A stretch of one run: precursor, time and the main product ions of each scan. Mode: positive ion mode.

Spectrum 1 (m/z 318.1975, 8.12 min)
m/z | intensità
:--- | :---
103.0541 | 29
105.0710 | 100
106.0738 | 34
122.0996 | 80
138.0160 | 27
162.9809 | 27
214.2353 | 33
247.2350 | 32
250.0434 | 27
264.2003 | 30
268.1318 | 31
275.1769 | 31
278.1791 | 43
278.2554 | 30
286.1648 | 38
300.7057 | 40
316.1128 | 31
316.1800 | 32

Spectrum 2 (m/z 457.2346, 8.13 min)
m/z | intensità
:--- | :---
106.0697 | 33
140.9585 | 35
163.1130 | 34
187.1505 | 35
188.1536 | 33
205.1016 | 43
248.0242 | 34
340.2882 | 37
362.1510 | 37
366.9155 | 38
386.6759 | 44
414.2870 | 33
415.3960 | 43
421.3507 | 43
423.3589 | 38
439.3628 | 100
440.7347 | 37
455.3262 | 45

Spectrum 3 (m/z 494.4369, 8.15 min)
m/z | intensità
:--- | :---
107.0887 | 56
142.9409 | 58
162.0575 | 63
179.0779 | 58
196.1250 | 57
201.1678 | 62
260.2464 | 70
288.9203 | 57
289.0943 | 62
292.2869 | 58
308.7055 | 73
379.6838 | 70
438.7193 | 62
455.3598 | 67
462.3586 | 63
466.7679 | 65
474.8075 | 63
492.4326 | 100

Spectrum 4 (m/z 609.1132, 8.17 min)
m/z | intensità
:--- | :---
164.0829 | 42
476.2178 | 38
477.2307 | 52
485.2336 | 78
500.2213 | 38
503.2444 | 62
504.2456 | 41
515.2437 | 55
517.2154 | 38
531.2363 | 87
532.2439 | 47
549.2513 | 51
550.2530 | 64
551.2545 | 58
559.2292 | 49
560.2368 | 46
563.2571 | 43
592.2553 | 100

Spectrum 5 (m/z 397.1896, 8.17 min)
m/z | intensità
:--- | :---
82.9197 | 39
108.0899 | 40
135.1232 | 50
145.1005 | 47
147.1177 | 41
161.0257 | 40
162.1362 | 39
173.1024 | 41
186.1366 | 40
195.1455 | 38
241.1992 | 43
317.9876 | 40
378.7425 | 40
381.3145 | 70
394.3297 | 75
395.2891 | 42
395.3316 | 91
395.3615 | 100

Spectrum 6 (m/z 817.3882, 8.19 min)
m/z | intensità
:--- | :---
121.0692 | 11
195.0625 | 9
281.0976 | 12
313.2705 | 9
367.1352 | 9
385.1540 | 9
391.2527 | 9
399.2243 | 9
454.1759 | 13
459.3180 | 9
471.1943 | 14
597.3285 | 9
682.7878 | 11
813.5502 | 23
814.4870 | 13
814.5500 | 27
815.4454 | 18
815.5610 | 100

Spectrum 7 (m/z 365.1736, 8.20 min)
m/z | intensità
:--- | :---
102.1171 | 26
119.9035 | 27
121.0664 | 25
145.1069 | 31
147.1130 | 26
165.0633 | 27
193.1280 | 44
194.1333 | 41
226.9613 | 34
319.6542 | 24
321.1431 | 24
323.1898 | 24
337.2743 | 24
338.8220 | 30
347.2571 | 100
348.2637 | 78
348.3050 | 24
358.7174 | 25

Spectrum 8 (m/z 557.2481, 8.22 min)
m/z | intensità
:--- | :---
149.1012 | 9
164.0300 | 8
178.0818 | 9
217.0945 | 13
220.0941 | 36
221.0990 | 8
260.1118 | 11
277.1143 | 16
390.2690 | 7
461.3496 | 8
495.3516 | 20
496.3599 | 16
525.3665 | 100
526.3688 | 16
527.3796 | 47
528.3878 | 18
536.4406 | 9
555.3978 | 9

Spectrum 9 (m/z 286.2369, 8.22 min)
m/z | intensità
:--- | :---
61.0481 | 18
110.9785 | 21
125.1279 | 17
147.1250 | 18
151.0381 | 24
152.0313 | 27
153.0488 | 19
167.0892 | 21
217.8361 | 21
220.1242 | 23
243.2339 | 18
247.1696 | 20
267.2270 | 20
268.3061 | 17
271.1678 | 19
280.1767 | 24
284.2959 | 100
284.3351 | 57

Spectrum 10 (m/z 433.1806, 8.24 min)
m/z | intensità
:--- | :---
239.1527 | 6
251.1636 | 4
254.0718 | 3
315.2885 | 3
380.3358 | 3
387.2504 | 100
388.2555 | 25
389.2544 | 7
390.2689 | 3
391.1828 | 5
393.2993 | 3
395.3674 | 4
403.7878 | 3
415.2820 | 18
416.2796 | 5
423.2336 | 3
431.3968 | 3
433.1815 | 3

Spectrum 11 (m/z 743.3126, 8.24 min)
m/z | intensità
:--- | :---
192.0499 | 10
219.1774 | 14
223.0716 | 11
313.2686 | 22
324.1864 | 12
335.1868 | 10
338.0393 | 11
341.1927 | 24
371.2205 | 13
377.2258 | 13
502.0461 | 10
613.3257 | 11
632.3713 | 11
722.5370 | 12
725.4567 | 12
739.5443 | 12
740.4861 | 16
741.4911 | 100

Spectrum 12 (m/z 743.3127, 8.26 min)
m/z | intensità
:--- | :---
149.0624 | 13
223.1343 | 16
245.1591 | 14
249.1472 | 13
250.1540 | 14
268.1324 | 13
323.1845 | 19
383.2135 | 13
409.2951 | 12
467.3019 | 13
533.3254 | 14
585.4210 | 14
588.4276 | 12
606.3564 | 14
630.1122 | 13
725.4884 | 18
739.4660 | 31
741.4880 | 100

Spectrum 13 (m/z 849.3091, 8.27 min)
m/z | intensità
:--- | :---
131.0896 | 20
145.1013 | 31
186.9564 | 17
209.1199 | 22
245.1124 | 23
284.1625 | 18
313.2774 | 22
357.2303 | 19
436.3724 | 20
497.3121 | 31
498.3075 | 23
528.2776 | 18
836.5006 | 21
845.5017 | 20
846.5010 | 30
846.6357 | 23
847.4181 | 22
847.5206 | 100

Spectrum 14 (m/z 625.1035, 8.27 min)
m/z | intensità
:--- | :---
451.2158 | 74
465.2279 | 88
492.2166 | 53
493.2601 | 48
494.2698 | 100
509.2139 | 38
521.2488 | 69
522.2503 | 69
538.2599 | 71
547.2354 | 43
548.2427 | 38
565.2421 | 76
566.2463 | 53
567.2448 | 37
608.2585 | 41
621.4006 | 40
623.2513 | 48
623.3806 | 82

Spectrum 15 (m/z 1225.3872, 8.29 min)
m/z | intensità
:--- | :---
177.0947 | 83
187.1137 | 83
199.1554 | 84
217.1674 | 88
249.1513 | 84
344.2026 | 84
368.2634 | 90
445.0539 | 88
558.2619 | 83
592.2701 | 88
631.4093 | 100
667.4247 | 90
736.5903 | 83
746.8769 | 97
761.5286 | 86
869.9466 | 95
1058.6409 | 86
1223.5918 | 98

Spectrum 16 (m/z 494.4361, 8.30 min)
m/z | intensità
:--- | :---
107.0870 | 42
142.9357 | 100
214.0030 | 39
218.0951 | 44
234.1346 | 37
249.1336 | 39
309.1996 | 36
315.2157 | 36
327.1087 | 38
356.1783 | 44
364.0747 | 43
379.2895 | 40
400.9046 | 36
407.2850 | 36
421.2256 | 37
427.5140 | 36
488.7993 | 38
492.4048 | 37

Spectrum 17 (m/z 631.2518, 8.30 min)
m/z | intensità
:--- | :---
132.0827 | 52
156.0887 | 50
157.1058 | 46
167.0869 | 46
184.0982 | 100
184.9849 | 47
199.1498 | 47
212.1572 | 46
251.1593 | 60
308.8812 | 47
313.2757 | 69
405.2553 | 63
467.3670 | 49
616.4902 | 63
628.3543 | 58
628.4374 | 59
629.3139 | 98
629.4844 | 69

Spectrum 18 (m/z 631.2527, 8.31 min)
m/z | intensità
:--- | :---
137.0643 | 49
165.1531 | 50
199.1526 | 61
230.1628 | 50
253.1818 | 49
263.1929 | 49
301.2556 | 60
303.1618 | 50
373.2831 | 51
394.6893 | 51
405.2602 | 59
420.1971 | 55
532.3077 | 50
543.3345 | 58
628.3145 | 71
628.4689 | 61
629.3718 | 54
629.4460 | 100

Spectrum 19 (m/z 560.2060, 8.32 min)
m/z | intensità
:--- | :---
107.0911 | 18
121.1030 | 18
257.1904 | 21
276.1921 | 24
292.2266 | 30
299.1972 | 18
307.8958 | 17
390.2306 | 18
398.3031 | 19
400.0326 | 21
448.2940 | 17
452.2787 | 18
459.3013 | 21
544.4336 | 22
545.4442 | 19
557.3923 | 100
557.8624 | 16
558.3959 | 59

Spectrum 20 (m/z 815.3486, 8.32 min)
m/z | intensità
:--- | :---
131.0885 | 16
169.1046 | 12
239.2381 | 12
353.1952 | 13
369.1500 | 16
549.2849 | 15
558.2926 | 15
558.3466 | 14
621.4164 | 12
639.3831 | 13
728.9090 | 13
779.5048 | 12
811.4719 | 23
811.5170 | 26
812.3510 | 15
812.4186 | 15
812.5269 | 22
813.5457 | 100

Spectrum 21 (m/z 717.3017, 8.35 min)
m/z | intensità
:--- | :---
117.0748 | 45
133.1025 | 53
189.1246 | 42
203.0980 | 55
214.9678 | 51
227.1927 | 39
229.1164 | 60
232.1233 | 39
551.4932 | 44
561.4100 | 56
595.2548 | 60
667.4800 | 45
683.5002 | 43
701.4971 | 42
703.5159 | 64
714.4669 | 70
715.3931 | 45
715.4717 | 100

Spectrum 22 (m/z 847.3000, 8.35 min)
m/z | intensità
:--- | :---
121.1052 | 25
158.9754 | 22
239.1635 | 20
257.1330 | 20
264.0945 | 19
313.2721 | 38
348.2907 | 23
491.3723 | 21
497.3095 | 100
499.2066 | 21
514.2442 | 20
593.2889 | 28
671.4373 | 26
743.2216 | 38
759.4291 | 39
835.2495 | 22
845.4957 | 63
845.6530 | 25

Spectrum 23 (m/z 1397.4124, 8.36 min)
m/z | intensità
:--- | :---
149.0967 | 76
247.1358 | 79
266.2690 | 82
319.1854 | 87
349.0675 | 76
411.3839 | 87
421.2953 | 87
475.2126 | 74
511.7113 | 100
512.5220 | 92
532.3250 | 82
569.3759 | 81
659.3679 | 76
771.5123 | 77
799.4662 | 82
803.7803 | 79
929.4135 | 79
1034.4875 | 74

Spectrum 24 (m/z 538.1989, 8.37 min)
m/z | intensità
:--- | :---
123.0070 | 68
177.1292 | 87
187.1512 | 70
189.1356 | 91
282.1037 | 80
308.2138 | 68
309.2777 | 100
310.2785 | 80
327.1989 | 70
333.1361 | 76
339.2551 | 91
396.3081 | 95
426.3220 | 71
452.7276 | 83
454.2532 | 68
531.8568 | 70
535.3790 | 93
536.3517 | 95

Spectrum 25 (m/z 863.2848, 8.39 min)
m/z | intensità
:--- | :---
131.0898 | 43
314.2742 | 37
373.1195 | 34
413.1697 | 36
497.3078 | 74
539.2105 | 35
569.3352 | 31
625.2404 | 37
665.3900 | 39
679.3899 | 31
680.4069 | 33
779.4104 | 36
817.4698 | 76
845.4887 | 32
860.5068 | 53
860.5914 | 58
861.4952 | 100
861.5891 | 33

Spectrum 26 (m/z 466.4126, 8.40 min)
m/z | intensità
:--- | :---
115.0937 | 58
213.1161 | 63
217.1909 | 60
278.1004 | 64
311.2641 | 61
321.2114 | 65
359.1780 | 70
370.2443 | 60
378.7704 | 75
382.3319 | 68
392.1868 | 70
404.3227 | 78
405.3677 | 65
415.2190 | 68
426.1821 | 66
446.3648 | 97
463.2918 | 100
463.3943 | 85

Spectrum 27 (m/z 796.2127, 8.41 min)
m/z | intensità
:--- | :---
190.0863 | 46
313.2805 | 50
429.1739 | 55
525.2957 | 67
671.3784 | 57
672.3860 | 56
704.3672 | 49
713.3892 | 58
753.4273 | 64
776.5027 | 47
793.4047 | 100
793.4840 | 68
793.5747 | 63
793.8939 | 48
793.9336 | 94
794.4197 | 79
794.5306 | 78
794.6120 | 54

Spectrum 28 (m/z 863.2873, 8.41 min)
m/z | intensità
:--- | :---
171.1186 | 46
184.9552 | 57
497.3106 | 46
498.3058 | 55
543.3174 | 46
607.2706 | 50
639.3699 | 49
777.4401 | 100
806.4732 | 59
817.4713 | 53
845.4838 | 55
859.4994 | 86
859.5389 | 74
859.6420 | 58
860.4807 | 48
860.6003 | 84
861.4942 | 96
861.6171 | 97

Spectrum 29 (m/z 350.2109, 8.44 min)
m/z | intensità
:--- | :---
131.0695 | 77
197.0300 | 88
226.1834 | 100
235.1502 | 71
240.1352 | 73
271.1985 | 88
271.2411 | 91
284.2440 | 89
285.0934 | 82
302.2138 | 77
307.2508 | 71
310.7151 | 86
314.9586 | 84
338.6987 | 84
346.2185 | 71
347.2523 | 96
347.2968 | 84
348.2580 | 75

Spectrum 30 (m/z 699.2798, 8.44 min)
m/z | intensità
:--- | :---
52.9293 | 55
165.0539 | 74
173.1345 | 53
178.1267 | 59
189.0921 | 53
222.0781 | 53
271.1321 | 55
300.1210 | 55
342.7430 | 62
376.1924 | 57
401.2038 | 55
617.4753 | 55
631.4183 | 100
683.4630 | 64
696.4872 | 53
697.3869 | 62
697.4268 | 88
697.5021 | 98

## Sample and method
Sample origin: Cyanobacteria
Instrument: maXis
Preparation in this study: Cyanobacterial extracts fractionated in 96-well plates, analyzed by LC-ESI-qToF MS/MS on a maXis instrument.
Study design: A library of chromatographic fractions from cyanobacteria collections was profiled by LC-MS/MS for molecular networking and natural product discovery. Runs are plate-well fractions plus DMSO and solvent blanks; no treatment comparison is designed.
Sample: method: LC-ESI-qToF MS/MS, maXis
Data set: Cyanobacteria
MassIVE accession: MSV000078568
